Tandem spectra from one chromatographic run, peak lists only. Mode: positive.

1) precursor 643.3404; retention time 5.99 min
149.058 7
237.112 3
261.106 3
279.131 4
287.064 4
311.187 3
322.102 4
331.147 5
331.191 3
333.166 100
333.255 2
334.173 9
335.180 11
337.105 50
337.168 2
338.108 8
351.146 3
383.183 3
463.134 4
486.262 4
641.220 3

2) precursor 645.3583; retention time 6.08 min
93.976 2
133.090 2
149.061 5
170.898 2
190.089 3
237.107 5
239.128 4
275.894 2
277.107 4
295.193 3
297.092 2
302.148 2
311.188 3
317.172 5
327.173 4
331.147 2
333.168 100
333.910 2
334.171 27
335.183 88
336.115 4
336.188 21
337.105 82
337.191 3
337.231 2
338.108 14
339.105 2
353.151 4
371.171 2
437.192 3
488.273 2
613.339 2
643.263 2

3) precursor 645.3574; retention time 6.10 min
109.098 3
149.063 4
178.080 4
209.131 4
271.947 4
297.099 6
312.183 2
315.120 7
325.154 3
333.167 78
333.251 4
334.170 19
335.139 5
335.183 37
336.187 13
337.104 100
337.166 5
337.235 5
338.107 17
339.106 5
339.292 3
341.159 2
351.151 4
357.164 3
400.025 4
563.243 3

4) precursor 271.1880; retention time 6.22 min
163.108 4
171.077 4
177.124 4
181.151 6
201.066 6
218.088 7
235.209 6
237.135 7
247.114 5
251.169 4
253.160 6
255.126 10
265.123 6
269.174 8
271.187 100

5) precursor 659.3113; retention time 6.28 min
75.918 7
160.992 6
237.116 5
271.027 6
285.061 5
287.130 7
293.069 11
311.078 15
312.097 5
329.097 6
331.119 9
331.162 6
333.165 47
334.174 9
335.180 10
337.096 8
347.178 14
347.227 13
347.270 5
348.192 6
349.140 100
349.241 9
350.145 25
350.204 6
351.149 12
353.071 12
355.145 8
367.142 36
367.214 5
369.148 5
385.155 20
386.154 13
389.142 10
501.214 6
641.312 8
659.308 77

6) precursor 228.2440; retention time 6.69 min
95.094 8
98.975 12
105.035 9
145.103 5
151.038 42
151.113 7
152.041 8
184.972 9
209.071 7
209.153 15
211.159 7
211.213 7
215.069 6
215.800 8
226.207 7
228.244 100

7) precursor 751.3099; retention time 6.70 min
184.075 4
337.105 17
338.101 9
380.904 6
400.183 5
437.193 100
437.286 8
438.002 6
438.194 27
439.199 12
440.198 7
478.301 6
527.241 4
553.210 4

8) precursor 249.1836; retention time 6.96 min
91.055 27
109.065 23
122.065 27
133.065 49
136.112 40
137.057 27
137.096 26
140.108 22
163.030 30
163.077 20
174.156 29
187.090 30
189.134 23
198.020 30
198.914 31
206.182 27
209.149 46
220.210 39
231.179 24
233.148 24
234.218 25
236.104 37
243.129 42
247.167 38
249.184 100

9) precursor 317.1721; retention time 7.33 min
105.033 8
116.978 7
121.105 8
149.060 100
150.063 17
151.068 5
153.169 6
273.228 9
303.131 6
315.156 6
315.186 9
315.235 5
317.169 22

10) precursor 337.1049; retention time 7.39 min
109.090 3
125.096 3
138.892 3
145.103 2
149.102 2
159.128 3
161.100 2
162.099 3
179.114 3
182.003 2
185.028 3
296.130 3
314.104 3
317.159 2
334.276 4
335.125 2
335.175 8
335.219 2
337.105 100

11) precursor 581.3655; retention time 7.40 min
117.074 8
184.080 9
261.114 5
265.171 6
271.150 5
291.231 5
299.159 9
307.095 6
308.168 5
333.172 7
337.105 20
338.101 11
341.174 6
348.040 8
365.140 10
578.391 6
581.369 100

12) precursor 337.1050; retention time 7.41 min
150.093 3
163.989 3
165.130 3
220.211 3
221.045 3
249.076 3
252.235 3
260.238 3
276.906 3
299.160 4
319.254 2
335.126 3
335.186 6
335.217 6
335.285 2
337.105 100

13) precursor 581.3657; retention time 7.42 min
105.036 7
186.079 5
190.998 7
257.192 6
266.242 8
289.146 8
295.221 6
301.189 5
307.193 5
311.184 4
314.241 5
337.107 21
338.113 9
341.212 4
365.130 5
464.141 7
493.327 4
542.623 7
581.364 100

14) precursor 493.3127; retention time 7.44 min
104.104 8
168.080 13
184.074 14
209.149 6
233.081 6
235.170 6
265.188 5
266.164 8
281.256 13
325.111 7
490.356 6
493.314 100

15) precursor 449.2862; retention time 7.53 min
127.038 4
137.026 5
142.068 4
171.097 12
184.072 5
186.091 4
199.091 3
211.170 6
217.157 6
219.130 8
233.134 6
237.186 5
238.188 3
253.116 5
302.044 6
337.167 4
338.164 5
347.304 5
366.321 3
401.281 6
405.285 5
433.254 3
446.300 3
449.287 100

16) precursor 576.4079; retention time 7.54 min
133.088 5
148.063 7
149.060 10
184.074 6
188.805 7
233.193 10
254.148 7
271.194 7
277.218 9
293.204 6
297.197 8
299.161 100
300.167 20
301.141 41
302.146 5
303.160 5
303.234 8
305.202 6
317.175 5
319.222 4
333.173 7
337.103 13
338.105 4
365.135 12
381.327 6
431.215 6
449.263 6
495.392 9
519.336 6
559.386 16
560.390 8
561.405 5
576.406 26

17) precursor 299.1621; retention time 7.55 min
74.002 2
103.078 2
109.056 2
128.063 1
135.091 2
151.088 2
183.106 2
206.160 2
219.204 2
239.227 2
245.081 2
257.146 5
257.175 2
257.248 2
258.259 2
259.128 2
260.180 1
275.151 3
275.262 2
276.158 2
279.204 2
279.237 2
280.234 2
282.275 6
297.180 2
297.247 1
299.163 100

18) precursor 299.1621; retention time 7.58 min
111.082 4
124.858 5
131.085 8
149.134 4
169.039 5
182.935 5
193.131 5
205.920 5
238.150 3
239.230 4
257.156 9
257.248 7
258.156 4
258.246 3
275.161 3
275.254 4
279.227 6
283.281 6
297.184 5
297.256 7
299.162 100

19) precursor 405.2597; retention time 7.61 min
161.106 8
184.077 6
195.181 11
211.168 6
219.174 8
241.007 8
277.817 9
288.224 6
303.704 7
344.683 8
405.263 100

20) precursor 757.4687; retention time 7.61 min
89.999 7
111.045 10
129.053 5
153.055 8
184.075 14
224.196 7
231.085 10
273.096 15
288.100 8
301.149 5
338.099 7
357.178 21
365.140 19
366.141 9
399.182 5
413.258 6
460.195 7
480.407 6
711.952 5
753.528 5
754.474 6
757.468 100

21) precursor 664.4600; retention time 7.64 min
89.064 10
105.113 9
134.090 14
149.103 10
184.072 14
233.190 18
243.114 10
266.244 8
277.213 15
297.139 10
304.156 10
333.167 8
337.114 10
338.131 9
349.158 7
351.231 7
353.207 12
355.183 8
362.252 7
365.133 17
366.138 6
395.191 11
436.231 9
522.289 10
535.311 7
562.707 10
647.429 16
648.424 7
661.328 9
661.415 11
661.433 6
664.461 100

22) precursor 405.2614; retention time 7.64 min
131.037 8
142.063 7
144.094 7
149.060 15
158.081 7
196.178 9
211.163 5
243.092 6
244.097 6
345.148 8
363.114 5
363.166 11
367.160 5
374.238 7
403.246 8
405.260 100

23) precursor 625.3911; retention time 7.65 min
155.068 2
175.115 1
184.074 2
185.072 1
186.092 1
215.092 1
266.243 1
287.153 1
301.144 1
331.266 1
335.140 1
337.097 1
338.104 1
343.224 1
347.149 1
348.273 1
350.302 1
353.160 1
365.134 1
366.139 1
367.139 1
369.245 1
371.173 1
394.231 1
440.670 1
506.296 1
553.291 1
621.459 1
622.450 1
623.449 1
625.392 100

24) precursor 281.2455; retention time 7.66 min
59.920 4
93.070 3
95.087 2
97.990 3
111.080 4
121.030 3
125.132 4
136.115 2
139.109 4
140.113 5
149.023 100
150.026 11
151.029 4
153.056 4
163.145 2
168.030 3
168.137 4
170.124 3
179.111 4
183.131 3
205.078 4
222.238 3
223.210 3
225.085 3
227.124 3
237.222 4
239.120 3
252.229 3
261.186 5
263.206 3
263.237 6
265.221 5
279.090 2
279.159 3
279.191 4
279.231 9

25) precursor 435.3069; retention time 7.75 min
189.084 5
201.060 8
209.189 10
217.174 8
237.184 14
263.118 5
266.128 7
266.281 5
304.219 9
308.179 8
315.120 7
325.147 7
333.171 5
361.283 8
387.261 8
415.279 5
416.247 7
421.296 5
433.306 8
435.309 100

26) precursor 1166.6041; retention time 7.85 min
111.045 14
131.904 9
153.054 100
154.057 11
161.091 9
173.084 8
189.075 11
231.085 28
246.106 8
273.096 68
274.098 27
288.106 22
289.110 7
382.182 9
383.195 26
384.183 13
399.190 16
400.172 9
441.197 23
465.240 12
479.249 17
621.491 7
722.528 11
723.529 10
862.432 9
864.401 9
877.453 8
878.398 11
934.001 10
934.507 10
936.013 9
941.502 8
1163.577 11
1164.086 21
1164.592 8
1165.089 16

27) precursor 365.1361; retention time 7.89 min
176.999 7
184.071 7
243.099 9
280.273 6
305.212 6
345.212 6
363.136 4
363.213 6
365.136 100

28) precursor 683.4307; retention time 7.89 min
184.073 11
287.143 4
319.225 6
335.132 4
337.114 6
338.101 6
339.180 4
355.219 4
365.133 6
365.209 5
369.215 5
373.276 4
376.255 3
391.243 5
392.015 6
401.229 6
413.258 4
428.240 5
461.218 4
469.282 3
485.272 5
577.618 5
600.339 4
664.424 4
680.451 3
681.415 4
683.432 100

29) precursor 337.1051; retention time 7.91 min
148.043 5
173.044 4
202.167 5
241.009 4
279.151 4
294.176 3
299.157 4
319.270 7
335.127 29
335.178 3
337.104 100

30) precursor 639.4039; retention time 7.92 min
170.086 4
171.062 4
180.093 3
184.074 12
200.105 8
227.198 4
250.216 5
301.147 5
302.138 5
303.140 4
325.216 4
327.232 6
331.270 5
335.122 3
337.103 5
341.062 5
345.118 5
359.208 6
359.252 6
365.137 31
366.134 9
366.200 4
381.124 3
419.716 5
513.263 3
553.306 5
636.382 4
636.432 6
637.349 5
637.386 6
639.408 100

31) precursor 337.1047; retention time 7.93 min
119.087 5
175.115 4
244.116 5
249.138 6
277.201 4
293.170 6
299.158 4
316.219 9
335.125 10
335.180 8
335.222 4
335.296 5
337.105 100

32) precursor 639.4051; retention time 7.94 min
159.115 3
184.075 9
200.102 3
227.200 2
261.171 4
263.984 4
293.173 2
301.141 5
303.157 3
313.198 2
331.678 4
333.169 3
337.107 4
338.110 3
357.233 2
359.216 4
363.179 3
365.136 21
365.319 3
366.138 6
375.197 2
464.370 3
481.760 3
482.391 3
595.374 3
639.405 100

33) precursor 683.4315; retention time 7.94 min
120.067 4
184.071 9
192.049 4
279.161 4
301.139 5
333.161 3
365.134 3
373.276 2
375.258 2
377.258 2
382.193 4
405.266 3
419.224 8
623.329 2
623.699 4
663.445 3
680.233 2
680.495 3
681.338 2
683.433 100

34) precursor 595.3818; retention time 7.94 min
162.075 3
163.078 3
168.078 4
184.074 13
186.078 4
210.045 5
211.050 5
211.100 7
212.062 3
298.237 5
301.139 21
302.139 5
303.151 4
315.204 3
316.237 3
317.124 4
317.208 7
317.241 6
318.215 5
318.254 3
319.245 7
321.183 4
322.263 4
327.219 6
337.100 7
343.095 7
345.111 4
379.297 4
428.285 4
432.290 7
446.284 4
520.245 4
553.331 3
564.306 4
593.438 4
595.378 100

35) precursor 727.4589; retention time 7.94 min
111.120 6
184.070 6
301.145 4
333.227 5
336.144 6
337.103 8
415.219 4
448.281 5
505.316 4
527.300 6
605.467 6
724.430 8
724.529 5
727.459 100

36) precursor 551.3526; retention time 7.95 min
163.088 4
184.073 9
186.089 3
209.188 5
235.139 4
271.117 3
271.151 3
273.194 4
275.199 3
277.090 3
277.219 6
283.227 3
301.139 12
301.205 4
302.145 3
303.146 3
366.723 4
412.746 4
419.203 4
425.210 6
434.253 3
465.243 4
520.472 4
532.758 4
547.375 3
548.342 4
548.390 4
549.360 4
551.354 100

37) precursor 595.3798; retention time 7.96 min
51.956 3
104.105 2
171.063 2
184.073 8
199.106 3
200.104 2
210.044 2
211.050 3
212.052 2
227.198 2
251.123 3
297.245 3
301.142 16
302.144 5
315.157 3
315.244 3
316.194 4
317.207 3
318.078 3
319.222 7
331.225 2
337.106 2
343.098 2
347.175 2
359.207 2
386.220 3
432.273 3
509.266 4
523.291 2
564.323 4
575.397 2
592.406 2
592.469 3
593.245 2
593.356 3
595.380 100

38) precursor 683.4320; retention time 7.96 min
183.105 3
184.072 4
194.053 2
244.129 4
301.144 3
337.105 2
338.100 3
365.136 2
372.177 3
405.249 3
407.249 4
416.297 3
423.108 3
598.326 4
680.364 3
680.451 3
681.408 2
683.433 100

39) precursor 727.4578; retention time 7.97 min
153.057 8
183.096 6
184.074 18
262.146 6
291.238 8
337.102 4
338.097 5
365.206 5
380.252 6
411.298 5
413.196 4
419.181 4
447.267 6
449.287 6
451.232 4
451.283 7
562.867 6
723.495 9
727.461 100

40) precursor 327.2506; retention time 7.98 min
97.099 6
135.122 6
142.091 7
189.049 7
205.010 7
210.190 5
237.757 7
248.081 7
265.214 7
285.277 8
286.289 6
295.191 7
305.684 7
310.312 9
311.184 5
322.110 7
324.287 9
325.218 5
327.250 100

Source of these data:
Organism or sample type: Tunicata
Mass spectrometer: Bruker Maxis qTOF
Preparation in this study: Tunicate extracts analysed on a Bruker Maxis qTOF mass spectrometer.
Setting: South Africa marine collection
Material: tunicate extract
Method: Bruker Maxis qTOF
Project: South African Tunicate Collection
MassIVE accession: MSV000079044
